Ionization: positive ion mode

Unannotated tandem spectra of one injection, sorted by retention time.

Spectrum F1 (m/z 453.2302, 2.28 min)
251.0655 : 5
267.1606 : 8
335.1096 : 5
385.1476 : 6
404.0511 : 5
409.1751 : 21
435.2224 : 22
436.2238 : 13
451.2115 : 9
453.2285 : 100

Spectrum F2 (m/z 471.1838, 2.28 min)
181.0790 : 10
234.0863 : 15
283.1497 : 11
307.1116 : 11
394.7963 : 9
406.1673 : 8
469.1376 : 10
469.1705 : 13
469.2047 : 14
471.1854 : 100

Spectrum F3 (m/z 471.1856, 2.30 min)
209.0855 : 20
234.0854 : 15
250.1112 : 11
283.0723 : 11
283.1493 : 23
284.1558 : 11
468.1725 : 15
469.1899 : 15
469.2510 : 23
471.1870 : 100

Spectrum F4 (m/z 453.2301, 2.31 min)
225.0710 : 7
225.1046 : 6
267.1207 : 5
292.1322 : 5
312.1476 : 6
324.1067 : 5
435.2241 : 35
436.2198 : 5
451.2103 : 22
453.2320 : 100

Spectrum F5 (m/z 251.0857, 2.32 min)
102.0904 : 88
107.0600 : 94
109.1006 : 82
116.9849 : 74
161.0608 : 79
176.0954 : 82
189.0244 : 97
206.0741 : 74
227.0717 : 97
234.1007 : 100

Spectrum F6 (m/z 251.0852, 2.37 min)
85.0290 : 74
87.0459 : 57
97.0287 : 77
107.0471 : 100
130.0822 : 54
167.0518 : 58
185.0314 : 93
193.0560 : 72
217.0651 : 54
219.0160 : 77

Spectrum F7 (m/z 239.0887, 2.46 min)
80.9420 : 5
99.0441 : 7
165.0860 : 8
167.0570 : 5
174.0001 : 6
181.1340 : 8
205.1137 : 6
222.1561 : 9
229.0978 : 7
239.0897 : 100

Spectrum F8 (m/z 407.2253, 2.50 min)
113.0895 : 3
209.1266 : 3
209.1570 : 3
251.1588 : 3
283.0737 : 3
362.9910 : 3
389.1710 : 4
405.1144 : 3
405.1486 : 3
407.2248 : 100

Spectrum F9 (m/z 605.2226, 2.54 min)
249.1122 : 6
267.1529 : 3
349.1645 : 3
521.6878 : 3
575.1859 : 3
590.1888 : 3
602.2185 : 4
602.7227 : 3
603.2072 : 10
605.2222 : 100

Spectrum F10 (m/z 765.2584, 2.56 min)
205.0784 : 4
219.1018 : 5
249.1115 : 5
395.1552 : 6
401.1532 : 5
475.1239 : 5
571.6635 : 5
601.1792 : 5
603.2059 : 28
765.2595 : 100

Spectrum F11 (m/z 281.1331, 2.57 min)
116.0648 : 9
123.0425 : 10
155.0831 : 10
165.0856 : 19
211.0798 : 10
225.1100 : 10
238.0934 : 13
251.1234 : 20
265.1132 : 10
281.1353 : 100

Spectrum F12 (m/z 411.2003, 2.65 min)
179.1035 : 3
209.1426 : 4
218.0948 : 3
346.6720 : 3
395.2292 : 3
409.0915 : 3
409.1793 : 4
409.2147 : 10
409.2643 : 5
411.1995 : 100

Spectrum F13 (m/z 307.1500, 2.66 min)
102.0653 : 8
139.1122 : 6
160.9952 : 6
217.1005 : 5
223.1393 : 6
251.1244 : 7
251.2106 : 6
279.1890 : 6
305.1375 : 7
307.1522 : 100

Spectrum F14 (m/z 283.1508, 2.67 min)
123.0409 : 56
124.0443 : 12
165.0891 : 11
167.0668 : 16
207.0990 : 17
225.1083 : 11
226.1106 : 8
251.1330 : 11
265.1428 : 11
283.1512 : 100

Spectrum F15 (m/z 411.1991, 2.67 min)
143.1090 : 5
149.0974 : 6
193.0206 : 5
193.1262 : 6
234.1116 : 5
240.0960 : 5
356.0070 : 5
375.6737 : 5
409.2256 : 14
411.1965 : 100

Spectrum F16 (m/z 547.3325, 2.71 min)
87.0453 : 8
89.0589 : 76
133.0848 : 100
177.1107 : 58
181.0491 : 8
221.1362 : 21
265.1649 : 9
309.1880 : 13
545.1981 : 13
547.3336 : 96

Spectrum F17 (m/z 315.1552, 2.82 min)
87.0419 : 6
151.0364 : 16
177.0670 : 5
181.0467 : 5
181.1152 : 5
183.1010 : 5
189.0422 : 5
233.0743 : 7
293.1636 : 6
315.1549 : 100

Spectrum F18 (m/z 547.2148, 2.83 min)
137.0614 : 3
167.0646 : 3
267.1556 : 3
285.1293 : 14
286.1341 : 3
307.1515 : 6
544.2016 : 6
544.7059 : 5
545.1950 : 3
547.2164 : 100

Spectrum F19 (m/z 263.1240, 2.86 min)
97.0688 : 25
148.0454 : 26
171.1043 : 34
189.0505 : 34
189.0714 : 27
189.1203 : 54
215.0765 : 26
217.0842 : 29
229.1433 : 26
263.1243 : 100

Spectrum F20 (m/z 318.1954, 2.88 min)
80.0549 : 37
89.0588 : 99
102.0686 : 37
124.0795 : 28
131.0691 : 16
133.0846 : 100
155.0979 : 37
167.0339 : 25
177.1120 : 36
221.1404 : 14

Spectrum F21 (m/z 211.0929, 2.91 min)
83.0479 : 6
94.0365 : 4
103.0529 : 4
125.0964 : 3
165.0058 : 3
182.0796 : 5
192.0697 : 3
193.1669 : 4
209.0611 : 4
211.0939 : 100

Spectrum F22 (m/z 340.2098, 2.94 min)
80.0543 : 10
89.0595 : 96
102.0667 : 45
124.0799 : 26
133.0850 : 100
146.0930 : 22
155.0989 : 30
177.1131 : 48
199.1293 : 17
221.1365 : 12

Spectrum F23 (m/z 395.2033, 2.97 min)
87.0378 : 2
89.0543 : 2
165.0714 : 1
167.0691 : 5
251.1228 : 2
349.1925 : 1
370.1743 : 4
392.7108 : 1
393.1881 : 25
395.2035 : 100

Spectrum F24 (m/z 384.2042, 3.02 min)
89.0601 : 4
144.0752 : 3
167.0651 : 3
305.0537 : 3
359.6818 : 2
373.2141 : 3
373.7190 : 3
381.6951 : 4
382.1907 : 7
384.2050 : 100

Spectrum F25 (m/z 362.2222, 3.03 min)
80.0565 : 9
89.0591 : 50
102.0670 : 22
124.0784 : 34
133.0850 : 100
146.0934 : 15
155.1007 : 24
177.1115 : 45
199.1232 : 12
221.1402 : 8

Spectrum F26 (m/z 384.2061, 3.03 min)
133.0863 : 4
177.1094 : 3
200.0446 : 3
212.0984 : 3
236.1504 : 2
309.1753 : 3
373.7133 : 4
381.6969 : 7
382.2056 : 7
384.2041 : 100

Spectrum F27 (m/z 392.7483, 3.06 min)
89.0598 : 100
133.0868 : 92
144.0752 : 34
155.0990 : 27
166.0898 : 59
177.1124 : 83
188.1013 : 56
210.1137 : 30
221.1399 : 27
391.2043 : 19

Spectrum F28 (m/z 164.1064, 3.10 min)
119.0485 : 17
130.0647 : 8
148.0434 : 5
164.1078 : 100

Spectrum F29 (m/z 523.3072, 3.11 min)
120.0778 : 5
153.0556 : 9
181.0485 : 55
185.0815 : 18
199.0634 : 9
267.1551 : 4
295.1146 : 8
343.1033 : 7
400.1542 : 5
523.3105 : 100

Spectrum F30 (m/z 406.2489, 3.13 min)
80.0558 : 18
89.0594 : 100
102.0687 : 28
124.0805 : 42
133.0850 : 75
155.0971 : 38
168.1110 : 12
177.1125 : 38
199.1247 : 18
221.1371 : 21

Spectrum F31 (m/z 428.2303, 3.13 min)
89.0587 : 3
133.0875 : 4
144.0764 : 3
210.1189 : 4
254.1434 : 4
417.2404 : 4
425.2275 : 3
425.7244 : 9
426.2296 : 6
428.2307 : 100

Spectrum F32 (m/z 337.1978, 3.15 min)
98.9709 : 4
133.0614 : 4
141.0552 : 6
179.0668 : 5
248.0830 : 4
254.1205 : 4
303.1910 : 6
319.1848 : 10
335.1799 : 20
337.1986 : 100

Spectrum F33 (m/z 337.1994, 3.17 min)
127.0503 : 4
193.1411 : 4
201.0966 : 4
213.0718 : 4
267.0921 : 13
319.2914 : 4
329.1296 : 4
335.1802 : 10
335.2142 : 5
337.1970 : 100

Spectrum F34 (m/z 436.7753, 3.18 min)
89.0609 : 75
133.0844 : 99
144.0750 : 40
166.0888 : 28
177.1103 : 100
199.1280 : 26
221.1348 : 38
243.1500 : 25
435.1941 : 30
435.2352 : 33

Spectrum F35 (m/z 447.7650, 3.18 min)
89.0587 : 67
133.0826 : 45
145.0149 : 42
166.0912 : 69
177.1097 : 42
210.1131 : 30
232.1232 : 74
276.1516 : 42
439.2517 : 100
439.7576 : 43

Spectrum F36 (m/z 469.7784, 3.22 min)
89.0592 : 53
133.0861 : 100
177.1089 : 35
188.1028 : 31
210.1152 : 50
254.1457 : 41
461.2650 : 39
461.7657 : 28
467.2265 : 46
467.2606 : 32

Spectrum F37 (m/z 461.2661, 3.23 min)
89.0589 : 81
133.0843 : 100
144.0765 : 62
146.0930 : 20
166.0879 : 79
177.1115 : 61
188.1028 : 53
210.1153 : 27
221.1372 : 33
232.1298 : 21

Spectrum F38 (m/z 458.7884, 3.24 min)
89.0597 : 53
131.0688 : 17
133.0862 : 100
144.0748 : 25
155.0984 : 27
166.0892 : 54
177.1110 : 43
188.1014 : 29
210.1160 : 24
457.1455 : 33

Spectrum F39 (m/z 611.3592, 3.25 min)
89.0583 : 5
184.0779 : 5
267.1685 : 4
367.2088 : 6
383.1617 : 4
395.1865 : 4
397.1623 : 5
549.2253 : 5
609.3777 : 6
611.3634 : 100

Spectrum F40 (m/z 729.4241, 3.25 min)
170.9927 : 3
263.0845 : 4
279.2462 : 3
324.1830 : 3
335.1803 : 4
389.1544 : 4
508.0626 : 3
523.7004 : 4
652.6650 : 3
729.4216 : 100

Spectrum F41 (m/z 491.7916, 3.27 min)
89.0602 : 62
133.0842 : 68
166.0910 : 61
188.1011 : 82
210.1144 : 63
221.1390 : 44
232.1275 : 30
254.1408 : 35
483.2823 : 100
483.7838 : 57

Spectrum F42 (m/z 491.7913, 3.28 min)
89.0594 : 56
133.0845 : 80
144.0746 : 42
166.0894 : 84
177.1113 : 52
188.0998 : 62
210.1136 : 82
221.1366 : 37
232.1357 : 84
483.2791 : 100

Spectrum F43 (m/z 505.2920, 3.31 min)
89.0595 : 100
133.0848 : 63
144.0746 : 38
166.0892 : 96
177.1102 : 33
188.1031 : 46
210.1148 : 38
221.1360 : 44
232.1283 : 45
505.2891 : 16

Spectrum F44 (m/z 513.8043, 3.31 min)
89.0606 : 77
133.0836 : 100
188.1029 : 78
210.1154 : 53
211.1674 : 74
254.1435 : 39
265.1581 : 36
276.1569 : 46
505.2908 : 48
505.7937 : 81

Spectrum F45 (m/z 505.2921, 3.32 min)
89.0601 : 100
133.0849 : 90
144.0781 : 40
155.0987 : 26
166.0886 : 95
177.1105 : 84
188.1007 : 87
210.1200 : 37
232.1269 : 35
265.1631 : 28

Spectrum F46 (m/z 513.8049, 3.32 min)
89.0597 : 86
133.0862 : 92
166.0871 : 51
177.1137 : 79
254.1525 : 100
265.1599 : 56
307.0984 : 45
341.0791 : 38
505.2986 : 90
505.7970 : 54

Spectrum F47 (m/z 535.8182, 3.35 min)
89.0582 : 79
133.0844 : 97
144.0757 : 43
166.0893 : 62
188.1013 : 39
210.1177 : 80
232.1321 : 39
254.1412 : 61
527.3071 : 100
527.8048 : 60

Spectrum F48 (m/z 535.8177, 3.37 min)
89.0607 : 50
133.0851 : 100
144.0776 : 36
177.1116 : 84
199.1256 : 29
210.1197 : 40
232.1334 : 39
254.1436 : 27
527.3006 : 36
533.2756 : 35

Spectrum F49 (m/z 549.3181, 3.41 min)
89.0601 : 51
133.0843 : 100
144.0785 : 16
166.0899 : 16
177.1125 : 36
188.1048 : 36
210.1144 : 16
232.1306 : 57
254.1432 : 25
549.3157 : 27

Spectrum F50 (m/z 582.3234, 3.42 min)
133.0836 : 7
184.0717 : 6
188.1022 : 5
210.1161 : 5
571.3337 : 5
571.8330 : 5
579.3074 : 9
579.8347 : 11
580.3436 : 12
582.3232 : 100

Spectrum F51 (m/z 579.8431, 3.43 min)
89.0590 : 59
133.0839 : 78
155.0986 : 25
177.1111 : 31
188.1093 : 32
210.1172 : 39
232.1288 : 45
571.3322 : 32
571.8349 : 79
579.8462 : 100

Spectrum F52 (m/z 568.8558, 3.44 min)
89.0606 : 33
125.0034 : 13
133.0852 : 37
144.0767 : 20
166.0901 : 24
177.1109 : 24
184.0715 : 100
232.1297 : 21
243.1487 : 12
567.3113 : 44

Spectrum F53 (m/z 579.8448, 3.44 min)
89.0592 : 36
166.0888 : 56
177.1115 : 57
184.0682 : 34
188.0991 : 39
210.1181 : 42
571.3314 : 68
571.8353 : 41
578.3002 : 53
579.8414 : 100

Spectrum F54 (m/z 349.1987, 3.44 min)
107.0850 : 3
147.0428 : 6
147.1221 : 4
251.1164 : 4
275.0212 : 4
309.6726 : 4
333.1701 : 4
333.2065 : 6
347.1779 : 13
349.1975 : 100

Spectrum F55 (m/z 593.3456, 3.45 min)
89.0570 : 44
133.0851 : 100
166.0868 : 42
177.1123 : 56
188.1022 : 41
210.1147 : 38
221.1386 : 42
232.1286 : 61
254.1415 : 35
307.1678 : 33

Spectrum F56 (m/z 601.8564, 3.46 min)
89.0601 : 41
133.0837 : 76
144.0765 : 26
177.1128 : 90
210.1140 : 28
243.1427 : 28
254.1451 : 34
276.1520 : 30
593.3532 : 47
593.8524 : 100

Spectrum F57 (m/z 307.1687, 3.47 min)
107.0459 : 18
131.0485 : 63
133.0635 : 14
147.0775 : 18
173.0947 : 38
175.1105 : 16
187.1102 : 20
189.1292 : 19
213.1312 : 26
307.1723 : 100

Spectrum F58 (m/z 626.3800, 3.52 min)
89.0590 : 11
133.0848 : 14
155.0979 : 8
177.1109 : 21
199.1263 : 9
221.1368 : 10
243.1510 : 7
541.0073 : 7
623.0318 : 100
624.0344 : 27

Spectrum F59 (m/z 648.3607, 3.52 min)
89.0602 : 7
133.0900 : 3
177.1149 : 3
188.0993 : 4
210.1204 : 3
637.3654 : 8
645.3581 : 6
645.8821 : 17
646.3788 : 20
648.3616 : 100

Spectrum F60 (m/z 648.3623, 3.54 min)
89.0580 : 43
117.0885 : 13
133.0846 : 36
155.1017 : 17
177.1116 : 41
265.1671 : 21
637.8820 : 17
645.8833 : 23
646.3789 : 14
648.3617 : 100

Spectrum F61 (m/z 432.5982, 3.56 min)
80.0528 : 37
87.0460 : 20
89.0587 : 62
102.0669 : 46
124.0806 : 100
133.0849 : 93
146.0927 : 30
155.1009 : 43
177.1115 : 57
199.1213 : 19

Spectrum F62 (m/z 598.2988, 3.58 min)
89.0586 : 6
124.9996 : 5
184.0727 : 100
185.0747 : 5
419.2170 : 3
595.3027 : 5
595.3577 : 10
596.3114 : 4
596.3662 : 7
598.2990 : 47

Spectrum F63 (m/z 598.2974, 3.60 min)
89.0600 : 8
124.9986 : 13
171.0931 : 5
184.0724 : 100
185.0740 : 11
595.2731 : 7
595.3558 : 20
596.2744 : 7
596.3515 : 7
598.2961 : 64

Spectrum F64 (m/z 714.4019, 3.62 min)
166.0878 : 8
233.0636 : 8
241.0997 : 7
426.9043 : 7
577.3320 : 8
711.3837 : 11
711.9102 : 28
712.3940 : 15
712.4296 : 25
714.4050 : 100

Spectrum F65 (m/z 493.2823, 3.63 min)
89.0588 : 33
133.0873 : 27
144.0739 : 22
177.1118 : 17
188.1019 : 17
215.1329 : 12
221.1389 : 16
235.7891 : 13
491.2619 : 35
493.2790 : 100

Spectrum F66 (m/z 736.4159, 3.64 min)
133.0873 : 15
351.2127 : 9
365.1545 : 9
409.1842 : 12
411.2545 : 9
643.9359 : 12
733.4061 : 11
733.9363 : 21
734.4293 : 26
736.4149 : 100

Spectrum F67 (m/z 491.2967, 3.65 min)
80.0545 : 21
89.0585 : 66
102.0665 : 61
124.0783 : 33
133.0847 : 100
146.0920 : 36
155.0985 : 33
177.1111 : 52
199.1227 : 14
221.1355 : 18

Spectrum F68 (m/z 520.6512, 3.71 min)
80.0541 : 31
87.0452 : 29
89.0600 : 87
102.0675 : 73
124.0800 : 47
131.0694 : 17
133.0864 : 59
155.0988 : 37
177.1078 : 100
221.1384 : 33

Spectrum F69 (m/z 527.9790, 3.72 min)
89.0600 : 60
124.0801 : 29
133.0864 : 100
144.0769 : 40
166.0907 : 57
177.1129 : 74
188.1039 : 50
210.1160 : 44
232.1311 : 33
525.3056 : 37

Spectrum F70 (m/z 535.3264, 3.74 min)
87.0435 : 23
89.0583 : 36
102.0685 : 22
124.0801 : 36
133.0842 : 64
134.0922 : 31
177.1116 : 100
199.1197 : 40
221.1353 : 29
533.2928 : 28

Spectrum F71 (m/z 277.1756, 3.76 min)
129.0917 : 17
149.1302 : 16
158.1079 : 10
165.1100 : 11
177.0520 : 11
195.1392 : 10
213.1526 : 10
213.1676 : 10
269.1417 : 11
277.1761 : 100

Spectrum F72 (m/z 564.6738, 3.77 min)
89.0603 : 92
124.0807 : 40
133.0849 : 72
146.0916 : 16
155.0965 : 38
168.1061 : 16
177.1121 : 100
199.1230 : 35
221.1382 : 32
265.1578 : 18

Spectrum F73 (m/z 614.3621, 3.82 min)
89.0572 : 54
133.0482 : 49
133.0887 : 58
166.0909 : 100
177.1102 : 63
210.1117 : 70
232.1264 : 74
240.1136 : 64
600.3714 : 45
611.3245 : 94

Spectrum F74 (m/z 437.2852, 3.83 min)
119.1039 : 4
144.0780 : 5
199.1314 : 8
251.1464 : 5
377.2238 : 5
401.2721 : 6
406.1588 : 5
435.2380 : 33
435.2654 : 24
437.2847 : 100

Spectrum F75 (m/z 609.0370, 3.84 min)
89.0595 : 62
102.0647 : 30
124.0817 : 34
133.0844 : 100
155.0994 : 58
177.1113 : 59
199.1219 : 32
219.1188 : 15
221.1383 : 32
607.3245 : 32

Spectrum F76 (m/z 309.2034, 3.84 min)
115.0763 : 10
119.0835 : 12
177.0903 : 18
227.1637 : 12
233.1734 : 11
289.1599 : 11
291.1826 : 11
307.1543 : 33
307.1856 : 50
309.2054 : 100

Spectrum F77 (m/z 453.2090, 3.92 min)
209.0803 : 12
227.1051 : 9
251.1261 : 19
309.1657 : 16
335.1732 : 16
433.2511 : 10
450.2601 : 13
451.2100 : 17
451.2635 : 100
453.2109 : 80

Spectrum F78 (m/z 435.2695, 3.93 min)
123.0794 : 3
133.0872 : 5
146.0932 : 3
375.1669 : 3
377.2210 : 4
401.2594 : 3
415.2437 : 3
417.2641 : 4
433.2573 : 28
435.2704 : 100

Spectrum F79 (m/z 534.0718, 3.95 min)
89.0590 : 62
102.0642 : 13
124.0793 : 27
133.0846 : 100
155.0995 : 49
177.1081 : 25
210.1186 : 25
221.1382 : 20
243.1556 : 24
349.1846 : 13

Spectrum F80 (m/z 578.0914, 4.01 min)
89.0598 : 40
124.0817 : 16
133.0862 : 100
146.0928 : 40
168.1037 : 21
177.1102 : 42
199.1214 : 24
221.1391 : 16
243.1509 : 22
575.3121 : 26

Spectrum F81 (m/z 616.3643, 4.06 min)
89.0603 : 52
133.0865 : 62
269.9362 : 100
329.9575 : 62
331.9554 : 67
351.9584 : 54
385.3081 : 53
475.9887 : 63
477.9911 : 70
540.0024 : 87

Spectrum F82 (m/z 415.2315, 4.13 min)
125.0980 : 11
137.0959 : 7
171.1027 : 7
189.1107 : 12
189.1342 : 9
227.1271 : 11
249.1304 : 7
291.1302 : 5
301.1151 : 6
415.2345 : 100

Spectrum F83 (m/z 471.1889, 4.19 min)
173.0996 : 14
227.0604 : 13
228.0628 : 11
245.0713 : 37
255.1493 : 11
301.0945 : 30
319.1013 : 15
329.6599 : 12
468.2632 : 15
471.1921 : 100

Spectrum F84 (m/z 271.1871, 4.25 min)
133.1037 : 6
135.0122 : 5
135.0769 : 7
147.1092 : 5
181.0963 : 10
189.0481 : 6
200.0744 : 7
220.1003 : 7
232.1037 : 7
271.1845 : 100

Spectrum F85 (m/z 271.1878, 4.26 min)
97.0994 : 10
129.0943 : 9
186.0932 : 7
213.1598 : 8
228.0871 : 7
233.0918 : 8
234.0878 : 9
234.1294 : 10
235.2050 : 11
271.1867 : 100

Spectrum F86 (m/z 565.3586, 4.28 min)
86.0975 : 21
252.1235 : 21
309.1559 : 17
321.1324 : 17
393.1929 : 17
527.3203 : 24
562.3322 : 49
562.8318 : 29
563.2751 : 35
563.3608 : 100

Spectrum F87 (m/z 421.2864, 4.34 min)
173.1360 : 10
190.1292 : 10
235.1290 : 12
244.0635 : 15
277.0092 : 10
402.2373 : 11
403.2870 : 12
419.2373 : 56
419.2711 : 45
421.2907 : 100

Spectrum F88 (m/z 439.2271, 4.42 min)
208.1069 : 8
312.1228 : 11
331.2242 : 6
408.9071 : 8
423.2542 : 6
436.2846 : 14
437.1800 : 10
437.2165 : 10
437.2877 : 12
439.2284 : 100

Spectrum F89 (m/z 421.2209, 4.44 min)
211.0989 : 9
223.1301 : 7
233.1102 : 15
277.2134 : 6
387.2117 : 6
404.3034 : 8
405.2586 : 7
419.2340 : 32
419.2742 : 28
421.2204 : 100

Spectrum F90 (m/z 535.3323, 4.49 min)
177.0926 : 7
190.1220 : 9
341.2051 : 7
377.1876 : 9
419.2330 : 8
490.5829 : 7
515.2955 : 12
517.3144 : 8
533.3071 : 100
533.3790 : 14

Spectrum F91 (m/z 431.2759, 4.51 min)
123.0439 : 7
167.1420 : 7
196.1125 : 7
243.1637 : 8
245.1300 : 8
277.1234 : 7
306.1746 : 7
349.1600 : 11
416.3363 : 7
431.2762 : 100

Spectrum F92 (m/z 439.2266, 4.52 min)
139.1103 : 8
148.0162 : 7
156.0970 : 8
235.1718 : 10
271.0755 : 9
285.0196 : 9
312.1153 : 12
423.1253 : 7
437.2791 : 16
439.2307 : 100

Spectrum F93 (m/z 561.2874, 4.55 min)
125.0938 : 34
133.0838 : 33
221.1366 : 44
227.1284 : 38
311.1849 : 41
371.1819 : 32
445.2574 : 36
525.2677 : 34
543.3401 : 37
559.3320 : 100

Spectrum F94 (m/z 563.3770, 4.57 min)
167.1105 : 11
173.1141 : 11
201.1143 : 12
227.1244 : 16
377.1894 : 11
397.2148 : 13
401.2203 : 11
561.2659 : 16
561.3389 : 58
563.3692 : 100

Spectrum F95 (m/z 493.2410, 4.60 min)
109.0603 : 9
147.0801 : 9
236.0578 : 9
351.1488 : 10
419.2668 : 10
474.2759 : 9
490.2820 : 9
491.2669 : 21
491.3008 : 34
493.2452 : 100

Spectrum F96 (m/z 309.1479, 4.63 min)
105.0672 : 10
130.0386 : 10
133.0622 : 19
137.0595 : 12
157.0626 : 12
161.0601 : 10
162.0660 : 31
235.0748 : 45
252.0803 : 10
309.1513 : 100

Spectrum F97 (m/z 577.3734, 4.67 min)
89.0577 : 31
209.1190 : 12
264.1704 : 12
320.0733 : 12
335.2192 : 14
405.2219 : 17
521.2852 : 22
529.3095 : 13
560.3586 : 13
575.3174 : 100

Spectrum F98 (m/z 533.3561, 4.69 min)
89.0589 : 36
184.0729 : 70
198.1740 : 36
217.1427 : 38
231.1249 : 36
245.1358 : 63
373.2215 : 38
531.2557 : 41
531.2916 : 100
531.3571 : 86

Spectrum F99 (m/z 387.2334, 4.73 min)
97.0993 : 8
123.0439 : 9
125.0016 : 9
149.1000 : 9
270.1467 : 9
308.2913 : 9
311.2227 : 8
353.2710 : 12
385.2860 : 9
387.2318 : 100

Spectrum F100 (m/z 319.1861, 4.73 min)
83.0835 : 7
127.1113 : 7
165.0188 : 6
183.0947 : 7
229.1194 : 7
310.1215 : 7
310.1442 : 7
317.1703 : 12
317.2202 : 7
319.1872 : 100
